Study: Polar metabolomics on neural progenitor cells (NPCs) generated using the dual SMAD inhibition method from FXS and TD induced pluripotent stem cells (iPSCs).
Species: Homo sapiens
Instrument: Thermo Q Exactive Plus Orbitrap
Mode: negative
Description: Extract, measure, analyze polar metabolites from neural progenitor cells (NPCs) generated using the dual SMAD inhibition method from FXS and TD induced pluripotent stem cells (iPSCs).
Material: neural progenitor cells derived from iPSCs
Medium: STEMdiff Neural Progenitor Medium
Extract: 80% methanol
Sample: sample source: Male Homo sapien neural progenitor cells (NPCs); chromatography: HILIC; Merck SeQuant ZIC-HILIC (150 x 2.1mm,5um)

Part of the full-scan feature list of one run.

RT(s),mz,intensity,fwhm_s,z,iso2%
304,164.057,3.3e5,10,-,-
304,216.052,3.3e5,14,-,-
304,152.082,3.1e5,44,-,-
304,199.037,3.1e5,17,-,-
304,215.057,3.0e5,31,-,-
304,96.044,3.0e5,108,-,-
304,269.116,3.0e5,15,-,-
304,264.100,3.0e5,20,-,-
304,231.088,2.9e5,8,-,-
304,222.078,2.8e5,4,-,-
304,266.116,2.8e5,17,-,-
304,201.041,2.7e5,9,-,-
304,221.067,2.7e5,4,-,-
304,168.077,2.7e5,65,-,-
304,215.104,2.6e5,9,-,-
304,253.121,2.6e5,4,-,-
304,234.099,2.6e5,4,-,-
304,294.111,2.6e5,4,-,-
304,204.052,2.5e5,21,-,-
304,153.066,2.5e5,19,-,-
304,233.068,2.5e5,5,-,-
304,170.071,2.4e5,17,-,-
304,257.079,2.3e5,9,-,-
304,229.073,2.3e5,5,-,-
304,280.095,2.2e5,4,-,-
304,285.111,2.2e5,4,-,-
304,256.095,2.2e5,6,-,-
304,169.061,2.1e5,7,-,-
304,296.127,2.1e5,4,-,-
304,250.085,2.1e5,5,-,-
304,254.080,1.9e5,4,-,-
304,228.052,1.9e5,4,-,-
304,283.095,1.9e5,7,-,-
304,165.066,1.9e5,9,-,-
304,224.057,1.8e5,4,-,-
304,205.109,1.8e5,9,-,-
304,219.052,1.8e5,24,-,-
304,256.084,1.8e5,13,-,-
304,265.084,1.8e5,5,-,-
304,103.029,1.7e5,20,-,-
304,283.131,1.7e5,9,-,-
304,248.115,1.7e5,4,-,-
304,309.122,1.7e5,4,-,-
304,227.093,1.7e5,14,-,-
304,126.066,1.7e5,20,-,-
304,292.132,1.6e5,6,-,-
304,226.092,1.6e5,10,-,-
304,280.132,1.5e5,6,-,-
304,217.109,1.5e5,11,-,-
304,246.063,1.4e5,4,-,-
304,306.111,1.4e5,4,-,-
304,233.104,1.3e5,4,-,-
304,316.116,1.3e5,4,-,-
304,234.063,1.3e5,4,-,-
304,229.120,1.3e5,4,-,-
304,270.100,1.2e5,4,-,-
306,226.083,9.3e5,17,1,-
306,89.049,4.8e5,7,-,-
306,89.029,2.8e5,7,-,-
306,232.924,2.1e5,30,-,-
307,115.020,4.7e5,13,-,-
307,71.012,3.6e5,21,-,-
307,89.432,2.6e5,6,-,-
307,189.045,2.5e5,10,-,-
307,272.973,1.3e5,13,-,-
307,228.932,1.7e5,34,-,-
309,106.036,4.9e5,21,-,-
309,151.069,3.7e5,9,-,-
309,207.088,3.5e5,43,-,-
309,131.043,3.4e5,17,-,-
309,197.057,3.3e5,14,-,-
309,162.959,3.2e5,38,-,-
309,148.070,2.7e5,10,-,-
309,102.055,2.6e5,21,-,-
309,169.097,2.5e5,57,-,-
309,209.067,2.3e5,18,-,-
309,258.100,2.2e5,6,-,-
309,129.045,2.1e5,14,-,-
309,124.039,2.1e5,20,-,-
309,199.098,1.9e5,6,-,-
309,214.109,1.9e5,9,-,-
309,101.034,1.7e5,7,-,-
309,126.055,1.6e5,7,-,-
309,242.079,1.6e5,4,-,-
309,258.111,1.6e5,4,-,-
309,293.127,1.5e5,4,-,-
309,247.095,1.4e5,4,-,-
309,279.100,1.4e5,9,-,-
309,299.126,1.3e5,4,-,-
309,129.018,1.2e5,6,-,-
309,281.127,1.2e5,4,-,-
309,245.068,1.2e5,4,-,-
309,348.953,1.2e5,17,-,-
310,192.997,3.9e5,13,-,-
310,269.979,3.5e5,14,-,-
310,287.990,3.3e5,13,-,-
310,221.012,2.1e5,10,-,-
310,289.986,1.7e5,13,1,-
311,87.007,1.1e6,20,-,-
311,89.015,5.9e5,9,-,-
311,89.050,5.7e5,10,-,-
311,251.071,3.1e5,14,-,-
311,366.964,2.4e5,14,1,7
311,271.975,1.7e5,13,1,-
311,135.970,1.6e5,13,-,-
313,89.031,5.4e5,13,-,-
313,88.616,2.5e5,13,-,-
313,89.433,2.3e5,7,-,-
313,85.028,2.1e5,27,-,-
313,336.899,2.1e5,37,-,-
314,103.039,5.2e5,16,-,-
314,73.028,2.3e5,34,-,-
314,103.998,1.4e5,17,-,-
317,96.976,2.3e5,65,-,-
317,283.164,2.2e5,7,-,-
317,124.047,1.6e5,6,-,-
317,74.992,1.6e5,7,-,-
317,185.111,1.4e5,16,-,-
317,110.071,1.3e5,7,-,-
319,76.003,5.5e5,18,-,-
319,129.029,2.3e5,9,-,-
319,242.068,2.1e5,14,-,-
319,90.970,1.5e5,11,-,-
319,125.054,1.4e5,6,-,-
319,80.010,1.3e5,16,-,-
320,92.032,4.3e5,25,-,-
320,146.965,4.0e5,6,-,-
320,235.953,3.4e5,10,-,-
320,132.029,3.0e5,7,-,-
320,192.077,2.7e5,87,-,-
320,119.043,2.2e5,8,-,-
320,112.003,2.1e5,14,-,-
320,126.066,1.9e5,7,-,-
320,101.034,1.8e5,11,-,-
320,313.931,1.6e5,7,-,-
320,142.061,1.5e5,6,-,-
321,322.069,7.2e5,4,-,-
321,299.066,3.3e5,6,-,-
321,152.001,1.8e5,14,-,-
321,102.018,1.2e5,6,-,-
322,489.034,2.1e5,6,-,-
323,116.024,1.0e6,13,-,-
323,84.019,4.0e5,21,-,-
323,212.057,3.8e5,11,-,-
323,187.098,2.7e5,11,-,-
323,96.968,2.4e5,60,-,-
323,179.093,2.3e5,11,-,-
323,85.003,2.3e5,10,-,-
323,149.071,2.2e5,17,-,-
323,141.019,2.1e5,6,-,-
323,92.013,2.1e5,10,-,-
323,176.093,2.1e5,10,-,-
323,190.081,2.1e5,11,-,-
323,170.071,1.9e5,11,-,-
323,519.154,1.9e5,6,-,-
323,215.104,1.9e5,11,-,-
323,186.066,1.8e5,9,-,-
323,148.070,1.7e5,11,-,-
323,195.067,1.7e5,13,-,-
323,437.053,1.7e5,7,-,-
324,117.019,1.1e6,11,-,-
324,178.061,7.9e5,70,-,-
324,196.072,7.6e5,11,-,-
324,232.084,4.7e5,11,-,-
324,227.105,4.3e5,11,-,-
324,224.094,3.7e5,17,-,-
324,134.046,3.3e5,111,-,-
324,164.065,3.2e5,11,-,-
324,206.068,3.2e5,10,-,-
324,194.056,3.1e5,7,-,-
324,239.068,2.9e5,4,-,-
324,174.041,2.9e5,10,-,-
324,220.083,2.8e5,6,-,-
324,197.082,2.8e5,13,-,-
324,271.095,2.8e5,11,-,-
324,197.057,2.6e5,8,-,-
324,231.100,2.6e5,26,-,-
324,164.057,2.5e5,7,-,-
324,127.014,2.3e5,14,-,-
324,188.082,2.3e5,14,-,-
324,153.066,2.3e5,8,-,-
324,186.041,2.2e5,13,-,-
324,167.045,2.2e5,11,-,-
324,278.116,2.2e5,14,-,-
324,93.027,2.1e5,21,-,-
324,207.052,2.1e5,16,-,-
324,215.068,2.1e5,8,-,-
324,199.098,2.0e5,14,-,-
324,254.105,1.9e5,14,-,-
324,148.014,1.9e5,10,-,-
324,72.008,1.9e5,28,-,-
324,160.087,1.8e5,6,-,-
324,241.120,1.8e5,20,-,-
324,163.025,1.8e5,8,-,-
324,281.116,1.8e5,21,-,-
324,185.057,1.7e5,6,-,-
324,254.116,1.6e5,13,-,-
324,208.062,1.6e5,6,-,-
324,280.079,1.5e5,6,-,-
324,263.105,1.5e5,11,-,-
